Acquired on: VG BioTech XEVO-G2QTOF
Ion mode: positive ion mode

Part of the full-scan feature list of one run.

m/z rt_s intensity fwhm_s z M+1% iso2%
186.957 122 5.2e2 3 - - -
171.148 122 3.0e2 1 - - -
111.019 122 2.9e2 2 - - -
254.157 122 2.7e2 1 - - -
110.020 122 3.3e2 2 - - -
181.094 122 3.0e2 2 - - -
158.003 122 4.6e2 1 - - -
130.965 122 4.1e2 3 - - -
241.153 122 2.7e2 3 - - -
195.068 123 3.8e2 2 - - -
130.968 123 3.5e2 1 - - -
124.037 123 3.7e2 1 - - -
153.040 125 3.8e2 2 - - -
307.050 125 3.7e2 2 - - -
241.157 125 2.8e2 2 - - -
253.130 125 5.5e2 3 - - -
175.088 125 2.6e2 2 - - -
306.041 125 4.7e2 2 - - -
145.050 125 4.3e2 3 - - -
221.093 125 4.1e2 3 - - -
175.121 125 3.0e2 2 - - -
275.115 125 2.7e2 2 - - -
275.112 125 3.2e2 3 1 26 -
127.039 125 3.0e2 3 - - -
253.127 125 6.5e2 3 - - -
182.986 125 3.2e2 2 - - -
175.119 126 3.3e2 1 - - -
144.047 126 3.3e2 1 - - -
145.051 126 5.0e2 2 - - -
307.104 126 5.0e2 3 - - -
178.125 127 3.4e2 1 - - -
175.118 127 3.1e2 1 - - -
538.122 127 4.4e2 1 - - -
303.080 127 3.2e2 1 - - -
186.959 128 5.2e2 1 - - -
538.134 128 4.1e2 1 - - -
306.097 128 5.1e2 1 - - -
538.125 129 4.4e2 1 - - -
110.022 129 3.0e2 2 - - -
111.019 129 2.8e2 3 - - -
186.957 129 5.9e2 6 - - -
130.967 129 4.8e2 3 - - -
271.078 130 2.7e2 1 - - -
141.959 130 5.2e2 3 - - -
181.066 130 3.3e2 1 - - -
182.986 130 3.3e2 1 - - -
110.019 130 3.2e2 1 - - -
175.118 130 3.4e2 2 - - -
271.075 131 5.6e2 1 - - -
128.951 131 2.8e2 3 - - -
227.072 132 3.4e2 1 - - -
158.000 132 3.0e2 1 - - -
130.969 132 2.7e2 1 - - -
111.020 133 3.4e2 2 - - -
192.065 133 4.7e2 2 - - -
180.064 133 3.1e2 1 - - -
443.158 133 2.9e2 1 - - -
129.037 134 4.3e2 1 - - -
302.124 135 4.3e2 3 - - -
158.003 136 3.2e2 3 - - -
186.957 136 5.0e2 4 - - -
111.022 136 2.9e2 1 - - -
111.019 136 3.3e2 1 - - -
175.118 136 2.8e2 1 - - -
175.121 137 3.0e2 1 - - -
110.019 137 3.1e2 1 - - -
365.188 138 2.8e2 1 - - -
275.112 138 3.7e2 1 - - -
231.048 138 3.1e2 1 - - -
110.020 139 3.0e2 2 - - -
111.020 139 3.4e2 2 - - -
138.052 139 3.2e2 0 - - -
253.129 139 3.0e2 1 - - -
175.120 139 6.2e2 1 - - -
158.086 139 5.4e2 0 - - -
236.134 139 3.0e2 1 - - -
127.040 139 2.7e2 3 - - -
358.094 139 6.5e2 2 - - -
236.131 139 4.4e2 0 - - -
306.042 139 4.0e2 1 - - -
127.037 140 2.8e2 2 - - -
158.002 140 4.1e2 1 - - -
130.965 140 4.1e2 1 - - -
342.118 140 2.9e2 2 - - -
190.086 140 3.0e2 2 - - -
327.046 141 5.4e2 2 1 21 -
107.049 141 3.2e2 1 - - -
320.134 141 4.4e2 1 1 24 -
110.020 141 2.8e2 1 - - -
103.054 141 5.7e2 2 - - -
236.136 141 3.1e2 1 - - -
168.090 141 4.7e2 1 - - -
418.201 141 2.7e2 1 - - -
111.019 141 3.3e2 1 - - -
486.217 142 6.3e2 3 - - -
394.128 142 6.2e2 3 - - -
111.021 142 3.9e2 0 - - -
196.060 142 3.2e2 1 - - -
320.135 143 5.8e2 2 - - -
175.119 143 2.9e2 1 - - -
110.019 143 3.8e2 1 - - -
252.073 143 3.6e2 1 - - -
186.956 143 5.8e2 3 - - -
130.050 143 2.8e2 1 - - -
196.064 143 3.7e2 1 - - -
342.120 144 2.8e2 1 - - -
140.071 144 4.2e2 2 - - -
159.086 144 3.4e2 1 - - -
320.133 145 4.9e2 3 - - -
111.019 145 3.3e2 1 - - -
162.058 145 2.8e2 1 - - -
320.138 145 5.9e2 1 - - -
112.076 145 5.8e2 4 - - -
342.115 145 2.9e2 1 - - -
162.053 146 3.4e2 2 - - -
110.020 146 4.6e2 1 - - -
161.066 146 2.7e2 2 - - -
161.062 146 4.6e2 2 - - -
171.149 146 2.8e2 1 - - -
194.087 146 3.0e2 2 - - -
178.090 147 4.4e2 2 - - -
175.119 147 3.6e2 1 - - -
111.021 147 4.2e2 1 - - -
213.040 147 2.9e2 1 - - -
249.060 147 2.6e2 1 - - -
109.029 147 3.6e2 2 - - -
342.113 147 3.5e2 1 - - -
317.083 148 3.9e2 1 - - -
225.077 148 6.2e2 2 - - -
240.053 148 4.5e2 1 - - -
157.999 148 3.1e2 1 - - -
145.050 148 3.0e2 2 - - -
113.962 148 2.7e2 1 - - -
202.107 149 3.0e2 1 - - -
202.111 149 3.6e2 1 - - -
175.120 149 3.4e2 2 - - -
202.109 150 3.0e2 1 - - -
141.959 150 4.2e2 4 - - -
221.121 150 3.4e2 1 - - -
175.118 150 2.7e2 3 - - -
111.020 151 3.5e2 2 - - -
110.019 151 3.8e2 1 - - -
225.076 152 6.1e2 3 - - -
158.002 152 4.6e2 1 - - -
225.082 152 3.2e2 1 - - -
319.128 152 4.3e2 1 - - -
220.116 152 3.6e2 1 - - -
128.951 152 3.0e2 4 - - -
130.967 153 5.4e2 1 - - -
355.117 153 5.5e2 1 - - -
111.019 153 4.0e2 0 - - -
110.019 154 3.2e2 4 - - -
125.023 154 3.7e2 2 - - -
199.060 154 3.7e2 1 - - -
111.020 155 4.4e2 3 - - -
158.004 155 4.1e2 1 - - -
130.966 155 4.4e2 4 - - -
392.095 156 3.8e2 2 - - -
199.988 156 2.7e2 3 - - -
128.951 156 2.9e2 3 - - -
182.985 156 2.7e2 3 - - -
111.020 157 5.7e2 3 - - -
159.965 157 2.8e2 1 - - -
441.081 157 2.8e2 2 - - -
182.985 158 3.3e2 1 - - -
130.065 158 6.1e2 1 - - -
471.196 159 4.5e2 1 - - -
141.958 161 4.1e2 4 - - -
130.967 161 4.2e2 2 - - -
538.187 161 3.6e2 1 - - -
298.097 161 3.3e2 2 - - -
158.006 162 3.3e2 0 - - -
175.120 162 2.9e2 2 - - -
141.956 162 3.2e2 1 - - -
110.020 163 5.9e2 1 - - -
284.989 163 4.1e2 1 - - -
141.960 163 3.4e2 1 - - -
110.021 163 3.8e2 1 - - -
229.011 163 2.7e2 1 - - -
360.102 164 4.5e2 2 - - -
141.961 164 3.8e2 1 - - -
360.107 165 3.5e2 1 - - -
158.005 165 3.2e2 2 - - -
128.951 165 2.7e2 2 - - -
113.965 165 3.2e2 1 - - -
130.968 166 2.8e2 1 - - -
111.020 167 5.3e2 1 - - -
392.151 167 3.5e2 1 - - -
111.023 167 2.9e2 1 - - -
159.966 168 3.9e2 1 - - -
141.958 168 3.6e2 5 - - -
113.963 168 3.2e2 3 - - -
160.080 169 4.7e2 1 1 12 -
130.967 169 4.0e2 3 - - -
110.021 169 4.2e2 1 - - -
158.003 169 3.6e2 3 - - -
128.952 170 2.8e2 1 - - -
146.062 170 6.4e2 1 - - -
206.096 170 4.6e2 1 - - -
237.089 170 3.1e2 1 - - -
159.091 170 2.9e2 1 - - -
110.019 170 3.5e2 1 - - -
117.093 170 2.9e2 1 - - -
159.094 170 2.7e2 1 - - -
399.125 171 3.8e2 2 - - -
130.969 171 2.9e2 1 - - -
546.194 171 5.2e2 2 1 26 16
171.148 171 4.1e2 1 - - -
181.053 171 4.6e2 1 - - -
325.093 171 4.3e2 2 - - -
380.060 171 4.4e2 2 - - -
163.045 171 3.1e2 3 - - -
475.978 171 4.8e2 2 - - -
529.237 171 2.7e2 2 - - -
763.157 171 4.4e2 2 1 35 -
474.977 171 3.0e2 1 - - -
616.086 172 4.2e2 1 - - -
537.132 172 2.8e2 1 - - -
344.102 172 6.0e2 2 1 19 -
164.038 172 4.0e2 2 - - -
164.034 172 2.8e2 2 - - -
475.982 172 4.2e2 2 - - -
477.983 172 4.2e2 3 - - -
475.971 172 3.2e2 1 - - -
147.029 172 2.9e2 1 - - -
474.970 173 3.8e2 1 - - -
155.034 173 3.5e2 1 - - -
175.119 174 4.0e2 1 - - -
474.977 174 2.7e2 1 - - -
191.036 175 2.9e2 1 - - -
111.019 175 3.4e2 2 - - -
395.018 176 3.1e2 2 - - -
141.959 176 3.9e2 2 - - -
182.082 176 3.1e2 1 - - -
188.071 176 5.4e2 1 - - -
158.006 176 3.0e2 1 - - -
158.080 176 3.7e2 2 - - -
175.117 177 2.9e2 2 - - -
130.967 177 4.5e2 8 - - -
110.023 177 3.7e2 2 - - -
182.985 177 4.0e2 1 - - -
141.962 178 2.9e2 1 - - -
179.109 178 4.8e2 1 - - -
171.149 178 2.7e2 1 - - -
179.110 179 4.2e2 1 - - -
158.003 179 3.6e2 7 - - -
111.020 179 6.2e2 1 - - -
141.957 180 4.1e2 1 - - -
413.055 180 2.6e2 1 - - -
110.020 180 4.8e2 3 - - -
169.975 180 3.2e2 2 - - -
128.950 180 3.9e2 1 - - -
186.960 181 5.3e2 1 - - -
171.149 181 2.9e2 1 - - -
404.162 181 3.6e2 1 - - -
440.046 181 5.0e2 1 - - -
381.133 181 3.6e2 1 - - -
175.039 182 4.6e2 2 - - -
226.080 182 3.7e2 2 - - -
130.969 182 2.7e2 1 - - -
224.068 182 3.2e2 2 - - -
203.129 182 5.8e2 2 - - -
467.070 182 4.7e2 2 - - -
141.958 182 3.8e2 1 - - -
234.100 183 3.3e2 2 - - -
184.118 183 5.7e2 1 - - -
548.040 183 3.4e2 2 - - -
467.077 183 4.8e2 1 1 32 -
138.131 183 2.8e2 1 - - -
422.023 184 4.8e2 4 - - -
277.167 184 4.3e2 3 - - -
407.063 184 5.2e2 1 - - -
209.055 184 4.2e2 1 - - -
235.076 184 3.7e2 3 - - -
249.084 184 3.4e2 2 - - -
371.105 184 3.3e2 2 - - -
502.991 184 2.9e2 2 - - -
498.170 184 2.9e2 2 - - -
249.087 186 3.7e2 2 - - -
757.216 186 5.3e2 1 - - -
128.951 186 2.7e2 1 - - -
186.957 186 5.1e2 2 - - -
277.169 186 3.3e2 2 - - -
369.108 187 5.6e2 1 - - -
757.220 187 4.1e2 1 - - -
186.958 188 6.0e2 1 - - -
369.121 188 4.5e2 1 - - -
130.965 188 3.8e2 2 - - -
110.023 189 3.2e2 1 - - -
331.134 189 2.8e2 1 - - -
182.985 189 2.9e2 4 - - -
175.119 189 2.8e2 2 - - -
369.111 189 3.3e2 1 - - -
130.966 189 4.9e2 2 - - -
171.993 190 2.8e2 1 - - -
339.117 190 3.0e2 2 - - -
158.004 190 4.3e2 1 - - -
112.018 190 3.3e2 1 - - -
279.093 191 2.9e2 1 - - -
128.952 191 3.8e2 3 - - -
182.985 192 3.0e2 2 - - -
158.002 192 4.0e2 2 - - -
141.957 192 3.7e2 1 - - -
130.160 192 2.8e2 1 - - -
112.017 193 3.3e2 1 - - -
158.005 193 3.5e2 1 - - -
440.150 194 3.2e2 1 - - -
182.989 194 2.8e2 1 - - -
111.023 195 4.6e2 1 - - -
441.150 195 2.9e2 1 - - -
141.960 195 4.4e2 1 1 11 -
422.136 195 6.2e2 1 - - -
175.040 196 2.9e2 1 - - -
130.964 196 3.1e2 2 - - -
262.070 196 3.2e2 1 - - -
199.989 196 2.7e2 1 - - -
129.068 196 3.1e2 1 - - -
262.075 197 3.5e2 2 - - -
171.994 197 3.1e2 1 - - -
381.222 198 5.2e2 1 - - -
156.103 198 3.2e2 2 1 18 -
128.107 198 5.2e2 2 - - -
130.967 198 6.0e2 1 - - -
174.119 199 3.1e2 1 - - -
128.951 199 2.8e2 4 - - -
174.112 199 4.7e2 1 - - -
113.963 199 3.1e2 1 - - -
369.121 199 2.7e2 1 - - -
182.987 199 4.4e2 1 - - -
112.018 199 3.6e2 2 - - -
128.108 199 3.2e2 1 - - -
158.004 200 4.6e2 1 - - -
369.116 200 3.7e2 1 - - -
128.953 200 2.7e2 1 - - -
128.951 200 3.2e2 1 - - -
174.114 200 3.3e2 1 - - -
369.120 200 3.2e2 1 - - -
432.184 201 2.8e2 1 1 27 -
409.113 202 4.6e2 1 - - -
141.960 202 4.5e2 6 - - -
404.161 202 4.4e2 1 - - -
175.122 202 2.8e2 1 - - -
182.984 202 4.9e2 1 - - -
665.120 202 3.4e2 1 - - -
664.112 202 4.3e2 2 - - -
441.047 202 5.8e2 2 - - -
404.155 202 4.6e2 1 - - -
607.654 202 2.8e2 1 - - -
432.190 203 5.0e2 2 - - -
427.086 203 2.8e2 1 - - -
487.051 203 3.1e2 0 - - -
186.956 203 6.1e2 2 - - -
811.199 203 3.0e2 1 - - -
387.122 203 2.9e2 1 1 33 -
199.990 203 2.9e2 2 - - -
539.194 203 2.8e2 2 - - -
128.951 204 2.9e2 2 - - -
158.004 204 3.3e2 3 - - -
419.695 204 4.4e2 1 2 36 -
175.149 205 3.0e2 1 - - -
419.689 205 4.3e2 1 - - -
425.156 206 4.1e2 1 - - -
210.062 206 3.3e2 1 - - -
409.031 206 3.2e2 2 - - -
182.064 206 6.0e2 3 - - -
208.072 206 3.4e2 1 - - -
356.125 206 4.0e2 2 - - -
422.162 206 2.8e2 1 - - -
123.117 206 3.4e2 2 - - -
147.044 206 2.6e2 1 - - -
209.153 206 5.7e2 1 - - -
355.182 206 4.4e2 2 1 30 -
611.163 207 5.7e2 2 - - -
538.200 207 3.8e2 2 - - -
110.020 207 6.0e2 4 - - -
741.229 207 3.2e2 3 1 19 -
404.156 207 3.1e2 1 - - -
175.117 207 2.9e2 1 - - -
373.132 207 2.8e2 1 - - -
355.122 208 3.0e2 1 - - -
158.002 208 3.7e2 3 - - -
425.085 208 5.1e2 2 - - -
167.142 208 3.1e2 1 - - -
113.963 208 3.0e2 0 - - -
341.141 208 2.8e2 1 - - -
432.188 208 3.8e2 1 - - -
112.018 208 3.0e2 2 - - -
208.076 208 2.7e2 1 - - -
171.150 208 2.7e2 1 - - -
404.158 208 6.1e2 0 - - -
158.005 208 3.5e2 2 - - -
432.259 208 2.8e2 1 - - -
111.023 209 5.3e2 1 - - -
432.180 209 3.2e2 1 - - -
404.152 209 5.9e2 1 - - -
224.066 209 2.9e2 1 - - -
219.059 209 3.1e2 1 - - -
208.069 209 4.3e2 1 - - -
386.123 210 3.0e2 1 1 21 -
141.957 210 2.8e2 2 - - -
